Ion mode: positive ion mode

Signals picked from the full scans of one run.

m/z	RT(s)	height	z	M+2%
447.256	893	1.4e1	-	-
633.622	893	1.1e1	-	-
589.553	893	8.9e0	-	-
149.027	893	8.3e0	-	-
451.783	893	7.1e0	-	-
145.958	894	3.8e1	-	-
521.484	894	1.2e1	-	-
508.484	894	2.1e1	-	-
554.573	894	1.9e1	-	-
546.516	894	1.9e1	-	-
480.463	895	2.1e1	-	-
590.575	895	1.6e1	-	-
576.554	895	1.4e1	-	-
510.494	895	2.6e1	-	-
568.573	895	1.6e1	-	-
163.996	895	1.3e1	-	-
537.523	895	1.1e1	-	-
637.653	895	1.1e1	-	-
522.507	896	3.6e1	-	-
144.983	896	3.0e1	-	-
534.502	896	2.5e1	-	-
562.538	896	2.3e1	-	-
632.626	896	1.7e1	-	-
146.983	896	1.6e1	-	-
678.700	896	8.1e0	-	-
313.275	896	3.8e1	-	-
594.599	896	3.0e1	-	-
453.801	896	2.3e1	-	-
100.960	896	1.5e1	-	-
140.958	896	1.1e1	-	-
551.531	896	1.1e1	-	-
102.507	897	1.1e1	-	-
547.506	897	8.1e0	-	-
690.699	897	7.1e0	-	-
534.514	897	2.6e1	-	-
510.504	897	2.5e1	-	-
137.970	897	2.0e1	-	-
558.495	897	1.3e1	-	-
561.526	897	1.1e1	-	-
300.909	897	9.1e0	-	-
538.539	898	2.9e1	-	-
496.490	898	2.2e1	-	-
286.917	898	2.1e1	-	-
285.923	899	1.5e1	-	-
467.284	899	1.3e1	-	-
188.988	899	1.1e1	-	-
927.248	899	8.1e0	-	-
582.605	899	2.0e1	-	-
466.435	899	1.8e1	-	-
542.556	899	1.1e1	-	-
101.073	900	4.3e1	-	-
482.476	900	2.2e1	-	-
512.520	900	2.2e1	-	-
195.997	900	9.1e0	-	-
284.916	900	4.0e1	-	-
103.964	900	1.5e1	-	-
650.672	900	1.1e1	-	-
519.481	900	1.0e1	-	-
111.930	900	5.1e0	-	-
453.790	901	2.6e1	-	-
550.538	901	2.5e1	-	-
167.986	901	1.7e1	-	-
511.529	901	1.3e1	-	-
111.970	901	1.2e1	-	-
666.672	901	1.5e1	-	-
662.644	901	1.3e1	-	-
273.172	901	1.1e1	-	-
652.667	901	9.1e0	-	-
100.965	902	2.2e1	-	-
182.198	902	1.5e1	-	-
272.903	902	1.2e1	-	-
578.567	902	2.5e1	-	-
507.273	902	2.0e1	-	-
606.603	902	1.8e1	-	-
670.632	902	1.5e1	-	-
112.965	902	1.4e1	-	-
245.887	903	3.9e1	-	-
562.546	903	2.9e1	-	-
674.652	903	1.6e1	-	-
178.993	903	1.4e1	-	-
774.488	903	1.0e1	-	-
207.020	903	1.0e1	-	-
111.636	903	8.1e0	-	-
117.965	903	3.5e1	-	-
453.785	903	3.0e1	-	-
560.527	903	2.4e1	-	-
622.638	903	2.4e1	-	-
155.000	903	1.9e1	-	-
492.461	903	1.7e1	-	-
484.497	903	1.5e1	-	-
523.523	903	1.4e1	-	-
284.919	904	4.4e1	-	-
125.975	904	1.5e1	-	-
452.433	904	1.2e1	-	-
112.126	904	8.1e0	-	-
510.516	904	2.7e1	-	-
614.543	904	1.9e1	-	-
500.518	904	1.0e1	-	-
531.467	904	8.1e0	-	-
513.533	905	1.1e1	-	-
564.552	905	4.2e1	-	-
146.982	905	3.6e1	-	-
553.550	905	1.6e1	-	-
611.672	905	1.1e1	-	-
506.482	906	2.1e1	-	-
608.609	906	3.0e1	-	-
520.484	906	2.3e1	-	-
112.970	906	1.8e1	-	-
354.937	906	1.7e1	-	-
533.494	906	1.6e1	-	-
470.466	906	1.6e1	-	-
628.585	906	1.3e1	-	-
111.280	906	1.0e1	-	-
607.615	907	1.5e1	-	-
561.529	907	1.2e1	-	-
142.993	907	4.3e1	-	-
604.588	907	3.3e1	-	-
610.623	907	2.0e1	-	-
715.194	907	1.9e1	-	-
285.916	907	1.7e1	-	-
581.590	907	1.7e1	-	-
600.567	907	1.3e1	-	-
145.963	908	4.5e1	-	-
524.518	908	4.2e1	-	-
536.517	908	3.8e1	-	-
532.486	908	2.4e1	-	-
576.555	908	2.2e1	-	-
498.489	908	1.8e1	-	-
163.997	908	2.6e1	-	-
630.593	908	2.3e1	-	-
140.961	908	2.2e1	-	-
101.971	908	1.4e1	-	-
564.563	909	3.1e1	-	-
548.528	909	3.0e1	-	-
606.607	909	2.9e1	-	-
538.543	909	4.1e1	-	-
523.505	909	2.8e1	-	-
137.967	909	2.3e1	-	-
114.016	909	2.2e1	-	-
609.616	909	1.7e1	-	-
584.503	909	1.4e1	-	-
282.918	910	1.9e1	-	-
509.491	910	1.7e1	-	-
554.439	910	1.4e1	-	-
110.523	910	1.2e1	-	-
714.699	910	8.4e0	-	-
550.538	910	3.9e1	-	-
520.488	910	2.7e1	-	-
117.961	910	2.1e1	-	-
558.510	910	1.5e1	-	-
525.518	910	1.5e1	-	-
611.629	910	1.2e1	-	-
478.442	911	1.2e1	-	-
213.896	911	8.1e0	-	-
101.012	911	3.7e1	-	-
185.993	911	2.0e1	-	-
124.969	911	1.2e1	-	-
102.134	912	2.2e1	-	-
178.995	912	1.7e1	-	-
647.649	912	1.3e1	-	-
547.523	912	1.0e1	-	-
562.538	912	4.2e1	-	-
338.345	912	3.0e1	-	-
606.595	912	3.0e1	-	-
540.552	912	2.7e1	-	-
482.471	912	2.5e1	-	-
614.563	912	1.9e1	-	-
313.269	912	1.6e1	-	-
527.548	912	1.5e1	-	-
570.470	912	1.4e1	-	-
500.524	912	1.1e1	-	-
284.918	913	4.1e1	-	-
142.993	913	3.7e1	-	-
554.564	913	3.0e1	-	-
546.501	913	2.4e1	-	-
100.966	913	1.8e1	-	-
553.548	913	1.7e1	-	-
549.519	913	1.6e1	-	-
188.982	913	1.5e1	-	-
196.004	913	1.0e1	-	-
536.521	913	3.5e1	-	-
568.573	913	3.3e1	-	-
560.508	913	2.3e1	-	-
589.559	913	1.5e1	-	-
102.095	913	1.1e1	-	-
680.595	913	6.1e0	-	-
245.885	914	4.0e1	-	-
592.595	914	3.7e1	-	-
508.492	914	2.9e1	-	-
537.531	914	2.3e1	-	-
480.456	914	1.9e1	-	-
649.681	914	9.1e0	-	-
111.775	914	7.1e0	-	-
526.527	915	2.9e1	-	-
582.602	915	2.7e1	-	-
494.478	915	2.6e1	-	-
484.502	915	2.4e1	-	-
103.960	915	2.3e1	-	-
167.996	915	1.8e1	-	-
124.967	915	1.5e1	-	-
704.721	915	9.8e0	-	-
156.994	915	2.4e1	-	-
644.630	915	2.2e1	-	-
525.521	915	1.7e1	-	-
468.462	915	1.6e1	-	-
927.261	915	1.6e1	-	-
533.511	915	1.1e1	-	-
109.023	915	9.1e0	-	-
313.911	916	3.6e1	-	-
146.983	916	3.3e1	-	-
602.569	916	2.8e1	-	-
544.489	916	1.9e1	-	-
535.522	916	1.6e1	-	-
142.997	916	3.9e1	-	-
492.459	916	1.5e1	-	-
617.588	916	1.3e1	-	-
154.973	917	3.5e1	-	-
565.556	917	1.6e1	-	-
113.518	917	1.5e1	-	-
637.655	917	1.5e1	-	-
258.913	917	1.4e1	-	-
295.896	917	1.2e1	-	-
138.980	917	3.7e1	-	-
496.493	917	3.6e1	-	-
532.481	917	3.0e1	-	-
553.561	917	2.5e1	-	-
581.578	917	2.3e1	-	-
570.472	917	1.2e1	-	-
526.414	917	1.1e1	-	-
928.242	917	1.0e1	-	-
137.968	918	2.5e1	-	-
646.614	918	1.7e1	-	-
552.559	918	4.1e1	-	-
354.940	918	1.2e1	-	-
287.894	918	9.1e0	-	-
536.529	919	4.5e1	-	-
648.658	919	2.8e1	-	-
605.574	919	1.9e1	-	-
528.556	919	1.3e1	-	-
555.557	919	1.3e1	-	-
159.971	919	1.1e1	-	-
689.678	919	1.1e1	-	-
576.551	919	4.4e1	-	-
578.575	919	3.5e1	-	-
634.634	919	3.2e1	1	-
537.512	919	1.6e1	-	-
504.459	919	1.2e1	-	-
610.624	920	2.7e1	-	-
163.996	920	2.1e1	-	-
102.128	920	1.6e1	-	-
100.960	920	1.6e1	-	-
112.079	920	8.1e0	-	-
554.564	920	3.9e1	-	-
534.505	920	3.8e1	-	-
494.823	920	2.4e1	-	-
567.575	920	1.7e1	-	-
507.474	920	1.6e1	-	-
109.522	920	1.5e1	-	-
649.644	920	1.2e1	-	-
620.613	921	4.0e1	-	-
590.573	921	3.1e1	-	-
183.964	921	2.8e1	-	-
551.541	921	2.4e1	-	-
494.805	921	2.0e1	-	-
676.684	921	1.9e1	-	-
603.557	921	1.3e1	-	-
594.598	921	2.9e1	-	-
558.506	921	2.2e1	-	-
178.999	921	2.0e1	-	-
684.630	921	1.7e1	-	-
313.909	922	3.3e1	-	-
574.535	922	2.6e1	-	-
664.680	922	2.2e1	-	-
128.957	922	1.1e1	-	-
520.489	922	2.7e1	-	-
114.020	922	2.6e1	-	-
638.660	922	2.2e1	-	-
591.560	922	2.2e1	-	-
427.301	922	1.4e1	-	-
122.968	922	7.1e0	-	-
578.554	923	3.3e1	-	-
494.474	923	2.2e1	-	-
498.503	923	2.2e1	-	-
156.995	923	2.1e1	-	-
521.502	923	1.7e1	-	-
136.024	923	1.1e1	-	-
630.600	923	2.3e1	-	-
302.910	923	2.1e1	-	-
532.477	923	1.8e1	-	-
102.509	923	1.3e1	-	-
565.562	924	2.3e1	-	-
630.591	924	1.9e1	-	-
178.995	924	1.8e1	-	-
500.531	924	1.7e1	-	-
530.474	924	1.5e1	-	-
468.468	924	1.4e1	-	-
159.978	924	1.1e1	-	-
662.661	924	2.8e1	-	-
114.017	924	2.2e1	-	-
621.624	924	2.1e1	-	-
658.621	924	2.0e1	-	-
124.964	924	1.2e1	-	-
580.593	925	4.0e1	-	-
618.604	925	3.9e1	-	-
540.557	925	3.9e1	-	-
102.132	925	1.8e1	-	-
101.964	925	1.4e1	-	-
125.973	925	1.1e1	-	-
299.898	925	1.0e1	-	-
126.964	925	1.0e1	-	-
539.537	925	2.8e1	-	-
154.975	925	2.2e1	-	-
715.195	925	2.2e1	-	-
137.967	925	2.2e1	-	-
482.480	925	2.1e1	-	-
492.456	925	1.9e1	-	-
541.553	926	2.1e1	-	-
635.641	926	1.8e1	-	-
509.488	926	1.7e1	-	-
569.592	926	1.6e1	-	-
612.541	926	1.4e1	-	-
527.548	926	1.4e1	-	-
628.604	927	1.4e1	-	-
620.620	927	4.1e1	-	-
563.549	927	2.6e1	-	-
185.990	927	1.2e1	-	-
453.797	928	3.5e1	-	-
138.980	928	3.4e1	-	-
624.648	928	2.8e1	-	-
494.816	928	2.5e1	-	-
586.552	928	2.3e1	-	-
499.516	928	1.3e1	-	-
630.611	929	2.4e1	-	-
163.995	929	2.1e1	-	-
519.495	929	1.9e1	-	-
522.515	930	3.9e1	-	-
241.894	930	3.4e1	-	-
313.913	930	3.2e1	-	-
512.520	930	3.2e1	-	-
103.963	930	2.2e1	-	-
569.569	930	1.3e1	-	-
545.496	930	8.1e0	-	-
145.962	930	4.5e1	-	-
532.487	930	2.9e1	-	-
520.481	930	2.7e1	-	-
621.616	930	1.9e1	-	-
256.912	930	1.8e1	-	-
588.554	931	3.2e1	-	-
518.483	931	2.0e1	-	-
504.459	931	1.3e1	-	-
112.970	931	1.2e1	-	-
596.611	931	4.5e1	-	-
602.573	931	3.7e1	-	-
142.994	931	3.7e1	-	-
609.618	931	2.7e1	-	-
100.967	931	1.7e1	-	-
639.687	931	1.7e1	-	-
667.690	931	1.5e1	-	-
102.512	931	9.4e0	-	-
490.438	931	9.1e0	-	-
605.595	932	2.4e1	-	-
686.637	932	1.3e1	-	-
109.023	932	9.1e0	-	-
648.662	932	3.4e1	-	-
494.480	932	2.8e1	1	-
163.993	932	1.9e1	-	-
716.198	932	1.4e1	-	-
659.631	932	1.2e1	-	-
680.711	932	9.2e0	-	-
592.584	933	4.3e1	-	-
620.602	933	4.0e1	-	-
652.657	933	2.6e1	-	-
567.577	933	2.4e1	-	-
628.577	933	1.8e1	-	-
688.673	933	1.8e1	-	-
486.517	933	1.4e1	-	-
122.974	933	9.1e0	-	-
630.595	933	2.9e1	-	-
647.622	933	2.0e1	-	-
542.568	933	1.8e1	-	-
158.968	933	1.5e1	-	-
660.650	934	3.0e1	-	-
105.958	934	9.1e0	-	-
485.501	934	8.1e0	-	-
102.505	934	7.0e0	-	-
523.507	934	2.8e1	-	-
652.679	934	2.3e1	-	-
633.609	934	2.1e1	-	-
639.658	934	1.9e1	-	-
584.620	934	1.8e1	-	-
304.909	934	8.1e0	-	-
546.506	935	3.6e1	-	-
602.562	935	3.4e1	-	-
586.539	935	2.1e1	-	-
495.473	935	1.4e1	-	-
466.426	935	1.2e1	-	-
928.233	935	1.0e1	-	-
540.548	935	4.5e1	-	-
646.630	935	3.8e1	-	-
551.535	935	3.0e1	-	-
